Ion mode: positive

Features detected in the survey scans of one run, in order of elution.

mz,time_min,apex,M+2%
241.880,13.31,2.3e1,-
140.467,13.32,6.1e0,-
125.973,13.34,1.2e1,-
101.512,13.34,1.1e1,-
159.970,13.34,6.1e0,-
337.260,13.35,2.7e1,-
128.954,13.35,1.1e1,-
146.984,13.35,6.1e0,-
112.519,13.37,3.3e1,-
110.023,13.37,3.1e1,-
417.217,13.37,1.5e1,-
539.171,13.38,1.2e1,-
137.972,13.38,1.2e1,-
158.962,13.39,3.0e1,-
158.008,13.39,1.4e1,-
165.990,13.40,1.6e1,-
117.965,13.41,1.4e1,-
111.525,13.42,5.0e1,-
142.993,13.42,1.7e1,-
101.514,13.42,6.1e0,-
163.990,13.43,1.0e1,-
137.968,13.44,2.1e1,-
313.901,13.44,1.3e1,-
448.248,13.44,8.1e0,-
113.971,13.45,2.1e1,-
539.147,13.45,2.1e1,-
338.257,13.45,1.3e1,-
149.019,13.45,9.1e0,-
186.983,13.47,2.7e1,-
537.161,13.47,1.4e1,-
144.995,13.47,7.1e0,-
114.021,13.48,1.1e1,-
161.975,13.48,6.1e0,-
417.220,13.49,1.2e1,-
141.990,13.50,3.5e1,-
101.076,13.50,1.9e1,-
302.963,13.50,1.6e1,-
158.008,13.50,1.4e1,-
126.963,13.50,6.8e0,-
619.548,13.50,6.1e0,-
